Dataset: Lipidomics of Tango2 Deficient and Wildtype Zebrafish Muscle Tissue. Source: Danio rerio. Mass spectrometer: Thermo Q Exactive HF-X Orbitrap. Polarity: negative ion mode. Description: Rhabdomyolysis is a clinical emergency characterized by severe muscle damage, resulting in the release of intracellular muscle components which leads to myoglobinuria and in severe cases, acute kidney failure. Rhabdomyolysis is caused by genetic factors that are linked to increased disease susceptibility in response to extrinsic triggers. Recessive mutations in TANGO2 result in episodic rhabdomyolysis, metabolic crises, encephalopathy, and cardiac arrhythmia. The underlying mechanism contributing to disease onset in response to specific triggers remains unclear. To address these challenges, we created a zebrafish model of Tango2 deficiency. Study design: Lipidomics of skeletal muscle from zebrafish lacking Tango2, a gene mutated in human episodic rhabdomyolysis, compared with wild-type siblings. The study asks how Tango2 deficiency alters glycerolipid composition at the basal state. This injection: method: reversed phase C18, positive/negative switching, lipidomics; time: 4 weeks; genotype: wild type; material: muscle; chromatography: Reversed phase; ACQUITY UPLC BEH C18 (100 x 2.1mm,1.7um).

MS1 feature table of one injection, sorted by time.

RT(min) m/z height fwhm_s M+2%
13.47 720.690 2.2e5 9 -
13.47 465.788 2.1e5 16 -
13.47 1491.938 2.1e5 17 -
13.47 379.000 2.0e5 11 -
13.49 577.594 1.2e6 17 -
13.49 694.674 9.5e5 12 -
13.49 740.680 5.8e5 7 -
13.49 250.994 2.4e5 51 -
13.49 323.012 2.1e5 25 -
13.49 334.994 1.9e5 14 -
13.49 303.006 1.9e5 22 -
13.49 895.135 1.7e5 11 -
13.51 864.518 3.8e5 23 -
13.51 929.893 3.2e5 12 -
13.51 218.889 2.3e5 15 -
13.51 344.997 2.2e5 96 -
13.53 970.750 7.5e5 7 -
13.53 420.991 2.5e5 124 -
13.53 575.579 2.4e5 15 -
13.53 401.004 2.1e5 24 -
13.53 357.016 1.6e5 13 -
13.55 1443.935 4.5e5 39 -
13.55 487.020 1.9e5 35 -
13.58 692.659 5.7e5 7 -
13.58 724.684 4.4e5 7 -
13.58 998.065 2.6e5 7 -
13.58 412.852 1.8e5 9 -
13.60 884.713 8.4e5 7 -
13.60 918.720 4.5e5 12 -
13.60 813.072 3.2e5 68 -
13.60 691.699 2.8e5 15 -
13.60 247.000 2.3e5 51 -
13.60 248.973 2.2e5 24 -
13.60 341.109 1.6e5 20 -
13.60 367.001 1.5e5 12 -
13.60 457.010 1.3e5 12 -
13.62 591.610 8.9e5 28 -
13.62 845.837 8.3e5 5 -
13.62 708.690 5.9e5 12 -
13.62 719.589 1.8e5 24 -
13.62 257.003 1.6e5 20 -
13.62 281.002 1.5e5 15 -
13.65 786.531 2.4e5 23 -
13.65 329.003 2.1e5 30 -
13.65 232.932 1.8e5 19 -
13.65 425.022 1.8e5 11 -
13.67 862.608 1.1e6 7 -
13.67 815.825 1.1e6 7 -
13.67 901.900 5.5e5 5 -
13.67 861.603 2.9e5 27 -
13.69 1493.953 5.4e5 28 -
13.69 882.742 5.2e5 5 -
13.69 341.003 2.9e5 59 -
13.69 323.811 2.2e5 47 -
13.69 283.000 1.9e5 74 -
13.69 321.211 1.9e5 9 -
13.69 308.997 1.9e5 19 -
13.69 425.004 1.7e5 21 -
13.69 401.021 1.5e5 16 -
13.69 495.008 1.4e5 17 -
13.69 382.138 1.3e5 12 -
13.69 295.000 1.2e5 13 -
13.71 808.742 7.3e5 9 -
13.71 301.688 3.5e5 36 -
13.71 736.587 2.1e5 17 -
13.71 395.011 2.1e5 16 -
13.71 669.051 1.7e5 12 -
13.73 1444.941 4.4e5 33 -
13.73 539.032 2.3e5 24 -
13.73 204.989 2.3e5 21 -
13.73 209.834 2.1e5 31 -
13.73 232.984 1.1e5 7 -
13.76 899.881 5.2e5 15 -
13.76 1075.078 3.0e5 62 -
13.76 397.227 2.8e5 79 -
13.76 469.029 2.1e5 27 -
13.76 599.050 1.8e5 17 -
13.78 722.669 1.0e6 7 -
13.78 676.664 7.4e5 9 -
13.78 917.892 5.5e5 7 -
13.78 519.026 2.0e5 11 -
13.80 738.701 6.1e5 7 -
13.80 958.754 2.5e5 8 -
13.80 694.674 2.2e5 5 -
13.80 298.993 1.9e5 54 -
13.80 351.007 1.8e5 13 -
13.80 451.037 1.7e5 19 -
13.80 610.206 1.7e5 25 -
13.80 737.585 1.7e5 9 -
13.80 427.020 1.6e5 7 -
13.80 453.035 1.2e5 9 -
13.82 1566.969 2.9e5 27 -
13.82 945.924 2.8e5 8 -
13.82 380.997 1.9e5 12 -
13.85 915.913 6.4e5 8 -
13.85 913.897 5.8e5 7 -
13.85 861.055 2.9e5 68 -
13.85 1467.933 2.9e5 40 -
13.85 861.620 2.9e5 17 -
13.85 436.027 2.8e5 123 -
13.85 1666.965 2.7e5 24 -
13.85 300.991 2.3e5 32 -
13.85 381.015 1.9e5 20 -
13.85 437.003 1.5e5 12 -
13.87 496.103 3.1e5 127 -
13.87 1520.967 2.4e5 32 -
13.87 242.176 2.4e5 39 -
13.87 379.000 2.2e5 16 -
13.87 353.003 1.7e5 13 -
13.89 365.003 2.6e5 115 -
13.89 314.987 2.1e5 9 -
13.89 511.038 2.0e5 36 -
13.89 612.040 1.8e5 12 -
13.89 483.007 1.8e5 27 -
13.89 278.987 1.4e5 15 -
13.89 461.793 1.4e5 16 -
13.89 343.000 1.4e5 11 -
13.91 605.626 5.0e5 21 -
13.91 206.973 2.5e5 25 -
13.91 358.994 2.4e5 16 -
13.91 303.006 2.1e5 12 -
13.91 503.014 1.8e5 17 -
13.91 224.827 1.7e5 15 -
13.93 255.823 1.5e6 92 -
13.93 873.867 1.4e6 7 -
13.93 1471.966 1.0e6 56 -
13.93 1445.951 9.0e5 37 -
13.93 722.706 7.2e5 7 -
13.93 1469.952 6.5e5 43 -
13.93 259.816 5.4e5 90 -
13.93 724.682 2.6e5 12 -
13.93 399.006 2.4e5 25 -
13.93 465.787 2.3e5 25 -
13.93 228.969 1.7e5 58 -
13.93 487.168 1.2e5 11 -
13.96 1495.967 1.0e6 31 -
13.96 284.996 2.2e5 23 -
13.96 972.945 2.2e5 7 -
13.96 1517.952 2.2e5 20 -
13.96 326.188 2.0e5 9 -
13.96 441.253 1.4e5 13 -
13.98 1521.979 4.2e5 36 -
13.98 822.759 4.0e5 9 -
13.98 1519.966 3.2e5 48 -
14.00 862.631 8.7e5 19 -
14.00 972.766 5.0e5 8 -
14.00 606.629 3.2e5 20 -
14.00 720.691 2.6e5 5 -
14.00 332.113 2.6e5 137 -
14.00 290.987 1.6e5 13 -
14.02 619.642 1.2e6 19 -
14.02 864.538 3.8e5 19 -
14.02 301.673 2.7e5 9 -
14.02 323.811 2.1e5 23 -
14.02 296.997 2.1e5 32 -
14.02 331.000 1.9e5 12 -
14.02 445.010 1.6e5 13 -
14.05 887.881 5.3e5 7 -
14.05 609.558 2.3e5 63 -
14.05 397.010 1.6e5 16 -
14.07 943.947 5.5e5 12 -
14.07 244.985 1.6e5 11 -
14.09 857.870 6.7e5 7 -
14.09 620.644 6.1e5 20 -
14.09 862.581 5.9e5 13 -
14.09 493.230 1.7e5 13 -
14.09 473.004 1.6e5 35 -
14.09 412.853 1.6e5 5 -
14.11 633.658 1.0e6 32 -
14.11 218.904 7.7e5 11 -
14.11 266.987 3.1e5 212 -
14.11 374.245 2.1e5 66 -
14.11 334.993 2.1e5 8 -
14.11 433.010 1.8e5 25 -
14.11 346.994 1.7e5 19 -
14.11 338.988 1.5e5 19 -
14.11 250.994 1.3e5 11 -
14.14 1448.971 1.3e6 40 -
14.14 941.931 4.6e5 12 -
14.14 863.630 3.0e5 19 -
14.14 862.527 2.9e5 35 -
14.14 434.026 2.9e5 119 -
14.14 294.183 2.1e5 21 -
14.14 218.912 2.0e5 15 -
14.14 302.987 1.5e5 5 -
14.16 863.530 1.1e6 13 -
14.16 1498.986 9.1e5 40 -
14.16 959.940 4.9e5 5 -
14.16 995.880 3.7e5 5 -
14.16 736.722 3.2e5 5 -
14.16 361.009 2.6e5 28 -
14.16 861.630 2.2e5 17 -
14.16 465.017 2.1e5 19 -
14.18 634.660 4.8e5 28 -
14.18 1523.995 4.6e5 35 -
14.18 823.075 2.3e5 44 -
14.18 901.899 2.3e5 8 -
14.18 717.713 2.3e5 21 -
14.18 284.996 2.1e5 5 -
14.18 315.006 1.8e5 13 -
14.20 1472.972 7.4e5 47 -
14.20 863.589 3.5e5 13 -
14.20 353.003 2.3e5 25 -
14.20 1421.954 2.2e5 24 -
14.20 554.841 2.2e5 25 -
14.20 224.827 1.8e5 13 -
14.20 350.988 1.7e5 16 -
14.22 1497.980 1.1e6 46 -
14.22 956.949 5.4e5 8 -
14.22 955.944 4.4e5 17 -
14.22 861.599 2.4e5 23 -
14.22 228.989 2.1e5 40 -
14.22 401.021 2.0e5 24 -
14.22 390.871 2.0e5 27 -
14.22 874.870 1.9e5 12 -
14.25 1447.967 1.4e6 35 -
14.25 341.109 2.4e5 76 -
14.25 789.549 2.3e5 21 -
14.25 416.998 1.7e5 17 -
14.27 1473.981 1.4e6 50 -
14.27 862.592 9.9e5 17 -
14.27 319.817 6.7e5 79 -
14.27 1265.330 3.5e5 9 -
14.27 301.688 3.4e5 17 -
14.27 540.037 2.2e5 31 -
14.27 375.006 2.2e5 19 -
14.27 244.984 1.9e5 12 -
14.29 226.971 2.8e5 15 -
14.29 235.926 2.7e5 145 -
14.29 461.793 2.3e5 20 -
14.29 1466.976 2.2e5 9 -
14.29 1453.981 2.0e5 19 -
14.29 372.000 1.8e5 23 -
14.29 331.000 1.6e5 12 -
14.29 408.991 1.5e5 12 -
14.31 915.914 1.3e6 7 -
14.31 864.522 3.4e5 17 -
14.31 264.990 3.3e5 19 -
14.31 1424.971 2.8e5 43 -
14.31 1013.990 2.0e5 12 -
14.31 493.230 1.6e5 9 -
14.34 675.705 8.5e5 31 -
14.34 218.906 5.8e5 16 -
14.34 324.990 1.8e5 33 -
14.36 751.741 2.6e5 5 -
14.36 203.799 2.5e5 51 -
14.36 358.994 2.1e5 24 -
14.36 323.012 2.0e5 29 -
14.36 304.984 1.8e5 7 -
14.36 281.002 1.6e5 24 -
14.38 531.799 5.8e5 192 -
14.38 1423.967 3.9e5 47 -
14.38 1525.001 3.6e5 40 -
14.38 648.675 3.1e5 24 -
14.38 283.000 2.5e5 86 -
14.38 837.550 2.5e5 29 -
14.38 669.052 2.3e5 29 -
14.38 367.000 1.5e5 13 -
14.40 1499.997 7.1e5 52 -
14.40 648.047 5.8e5 165 -
14.40 218.897 4.0e5 23 -
14.40 539.032 2.4e5 66 -
14.40 392.997 2.4e5 20 -
14.40 435.007 2.2e5 29 -
14.40 1865.946 2.1e5 9 -
14.43 558.039 1.9e5 13 -
14.43 322.994 1.8e5 11 -
14.43 300.991 1.7e5 7 -
14.45 647.673 5.8e5 25 -
14.45 985.990 3.5e5 16 -
14.45 736.587 2.6e5 7 -
14.45 297.243 2.0e5 21 -
14.45 1666.963 2.0e5 17 -
14.45 759.760 2.0e5 21 -
14.45 338.988 1.3e5 7 -
14.47 1474.988 1.0e6 46 -
14.47 899.921 6.0e5 7 -
14.47 659.672 2.4e5 7 -
14.47 1526.006 2.1e5 13 -
14.47 449.004 2.1e5 16 -
14.49 862.536 3.2e5 9 -
14.49 491.049 2.5e5 53 -
14.49 867.084 2.4e5 21 -
14.49 355.000 2.1e5 17 -
14.51 661.689 1.3e6 21 -
14.51 311.169 4.8e5 282 -
14.51 983.977 3.0e5 9 -
14.51 344.996 2.5e5 111 -
14.54 862.628 9.7e5 9 -
14.54 881.787 4.2e5 5 -
14.54 1001.989 3.5e5 7 -
14.54 319.000 1.6e5 13 -
14.54 238.994 1.3e5 5 -
14.56 1477.003 9.1e5 41 -
14.56 321.814 6.8e5 118 -
14.56 263.772 3.2e5 68 -
14.56 320.997 3.1e5 21 -
14.56 796.085 3.0e5 74 -
14.56 224.827 2.0e5 35 -
14.56 437.022 1.9e5 16 -
14.56 269.002 1.8e5 20 -
14.56 232.931 1.8e5 21 -
14.58 221.843 1.4e6 100 -
14.58 997.993 4.1e5 8 -
14.58 261.775 3.8e5 79 -
14.58 223.839 3.1e5 62 -
14.58 222.830 3.1e5 36 -
14.58 305.002 2.1e5 52 -
14.58 427.019 1.9e5 8 -
14.58 206.972 1.9e5 24 -
14.58 485.004 1.8e5 9 -
14.58 226.993 1.6e5 11 -
14.60 257.820 1.5e6 64 -
14.60 1075.077 3.0e5 45 -
14.60 612.039 2.1e5 12 -
14.60 275.824 1.7e5 12 -
14.60 277.008 1.5e5 15 -
14.60 258.999 1.4e5 11 -
14.63 1502.010 6.6e5 25 -
14.63 1028.871 3.9e5 52 -
14.63 323.811 2.4e5 39 -
14.63 864.559 2.2e5 9 -
14.63 351.007 1.8e5 8 -
14.63 284.996 1.7e5 13 -
14.65 248.996 2.9e5 56 -
14.65 1455.996 2.4e5 17 -
14.65 315.007 2.2e5 16 -
14.65 355.019 1.8e5 8 -
14.65 331.000 1.5e5 9 -
14.65 396.990 1.4e5 12 -
14.67 1475.995 1.3e6 43 -
14.67 957.963 1.0e6 5 30
14.67 744.558 3.1e5 47 -
14.67 862.519 2.4e5 13 -
14.67 228.969 2.1e5 24 -
14.67 250.994 1.8e5 17 -
14.67 257.003 1.6e5 35 -
14.67 232.984 1.5e5 8 -
14.69 823.075 3.9e5 29 -
14.69 532.800 3.2e5 44 -
14.72 1425.982 4.5e5 43 -
14.72 300.991 2.4e5 19 -
14.72 631.047 2.1e5 13 -
14.72 435.007 1.9e5 19 -
14.74 218.904 6.1e5 31 -
14.74 835.536 3.0e5 28 -
14.74 242.987 2.1e5 62 -
14.74 416.997 1.9e5 11 -
14.76 717.751 7.7e5 33 -
14.76 971.976 4.4e5 5 -
14.76 461.003 3.0e5 177 -
14.76 390.871 2.2e5 20 -
14.76 346.994 1.8e5 17 -
14.76 298.993 1.8e5 23 -
14.76 428.997 1.6e5 19 -
14.78 1028.039 4.3e5 5 -
14.78 1503.016 3.3e5 49 -
14.78 204.940 2.1e5 7 -
14.78 431.031 1.4e5 9 -
14.80 1478.011 8.9e5 47 -
14.80 294.182 2.1e5 17 -
14.80 519.026 2.1e5 31 -
14.80 837.552 2.0e5 15 -
14.80 999.072 1.9e5 8 -
14.83 941.965 5.3e5 5 -
14.83 1040.112 2.4e5 16 -
14.83 374.245 1.7e5 8 -
14.83 423.007 1.5e5 16 -
14.85 689.719 5.2e5 23 -
14.85 1044.037 4.4e5 5 -
14.85 861.617 2.6e5 56 -
14.85 367.034 2.4e5 15 -
14.85 374.988 1.7e5 20 -
14.87 1479.017 7.9e5 39 -
14.87 227.795 3.5e5 21 -
14.87 440.997 3.2e5 234 -
14.87 1026.026 3.2e5 13 -
14.87 998.065 3.0e5 20 -
14.87 248.922 2.4e5 11 -
14.87 358.994 2.2e5 29 -
14.87 415.017 2.1e5 33 -
14.87 851.106 1.9e5 9 -
14.87 281.002 1.9e5 9 -
14.87 329.003 1.9e5 15 -
14.87 399.006 1.6e5 11 -
14.89 1040.040 2.6e5 9 -
14.89 837.093 2.0e5 11 -
14.92 704.738 5.6e5 17 -
14.92 1041.045 3.9e5 8 -
14.92 1566.971 3.8e5 59 -
14.92 223.839 2.2e5 41 -
14.92 271.000 1.5e5 7 -
14.94 1480.023 4.0e5 51 -
14.94 1666.962 3.5e5 21 -
14.94 303.006 2.0e5 8 -
14.96 1454.008 8.1e5 49 -
14.96 297.244 1.8e5 13 -
14.96 483.008 1.8e5 15 -
14.96 351.006 1.7e5 5 -
14.96 295.000 1.2e5 11 -
